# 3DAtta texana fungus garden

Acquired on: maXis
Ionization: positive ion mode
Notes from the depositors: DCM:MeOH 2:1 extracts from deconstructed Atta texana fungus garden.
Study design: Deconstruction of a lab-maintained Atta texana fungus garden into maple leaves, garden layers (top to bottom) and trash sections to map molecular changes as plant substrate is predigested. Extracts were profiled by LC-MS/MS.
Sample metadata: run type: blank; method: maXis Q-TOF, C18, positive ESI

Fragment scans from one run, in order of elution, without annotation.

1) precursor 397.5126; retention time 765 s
115.9588 999
125.9896 121
133.9688 836
147.0377 111
151.9803 447
157.9680 105
165.9765 112
248.9925 116
254.9251 109
271.9328 175
286.9772 111
293.9996 105
294.9829 114
298.9737 139
311.9465 134
329.9537 140
353.9534 199
371.9689 174

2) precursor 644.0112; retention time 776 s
250.9340 45
288.9795 40
296.1826 40
332.9223 71
391.3992 36
403.9281 37
412.0818 51
415.9792 41
457.9848 55
498.7448 36
538.0032 53
540.0182 45
558.6736 45
577.9788 36
602.0217 359
603.0159 90
641.0386 45
644.0117 999

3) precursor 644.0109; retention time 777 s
244.9249 59
247.0604 43
280.9924 67
287.9441 45
308.9247 45
382.7982 45
393.9762 69
395.9589 55
504.7292 47
518.0098 90
536.6649 45
547.6088 63
602.0138 233
603.0425 84
619.9603 47
638.0157 56
639.9701 61
644.0112 999

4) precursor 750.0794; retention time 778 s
129.0192 76
129.0519 999
143.0567 101
266.9883 81
332.3559 118
520.0007 116
540.0139 209
581.9997 86
602.0167 221
622.0208 237
644.0186 143
663.5319 77
709.9388 287
710.9496 77
711.9258 385
729.9476 331
731.9510 95
747.9467 143

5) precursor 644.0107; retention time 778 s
186.9599 38
245.9727 39
248.9458 37
314.9521 38
340.8160 39
369.9021 32
426.8195 33
455.9839 40
478.0150 39
520.0369 39
543.0031 33
568.4795 48
602.0245 441
624.0246 33
637.9641 43
639.9519 37
641.5540 45
644.0120 999

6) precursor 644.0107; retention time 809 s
161.0269 30
181.9554 29
192.0140 27
214.9944 31
228.9635 27
266.8826 27
316.9706 41
331.2040 28
373.9593 43
398.9739 37
424.8199 47
443.8090 26
475.9811 26
540.0054 31
602.0242 208
603.0381 57
622.0280 27
644.0140 999

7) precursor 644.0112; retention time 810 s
239.0921 30
351.9584 45
352.0215 36
377.4261 40
414.9610 43
501.9886 31
509.9998 40
518.0043 36
541.8628 34
557.1382 31
582.0113 75
595.6948 35
602.0228 377
602.2123 50
603.0289 63
611.2324 33
638.0060 45
644.0134 999

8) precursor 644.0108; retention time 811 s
210.9797 62
350.9549 35
437.8072 35
454.2858 45
457.9721 42
477.9932 41
487.9237 33
518.0105 84
522.3356 38
529.0511 36
582.0053 83
602.0174 234
603.0211 39
611.5197 38
620.9581 33
641.0091 37
642.3309 46
644.0140 999

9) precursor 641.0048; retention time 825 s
167.9975 51
197.0539 75
310.1431 69
317.0863 53
318.9834 141
329.0128 71
343.1359 69
366.8623 66
393.9770 52
454.0380 53
519.9840 64
539.9908 64
582.0176 66
602.0240 999
603.0331 158
622.0155 60
637.9588 53
641.0001 305

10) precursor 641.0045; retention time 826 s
168.0056 71
270.9661 70
373.9689 93
413.2862 92
443.1182 77
451.7854 69
498.3853 65
517.9990 101
540.0035 69
561.9995 98
582.0132 169
600.2665 85
602.0206 999
602.1415 77
603.0417 138
604.0684 68
638.9718 79
641.0096 276

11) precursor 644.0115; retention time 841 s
248.9836 38
269.9345 40
360.0007 40
427.9216 33
433.2217 36
467.9480 47
476.0053 32
476.9825 35
518.0165 32
545.0884 34
550.9886 32
562.0228 80
582.0271 89
602.0214 400
603.0157 42
619.9607 40
640.9916 48
644.0131 999
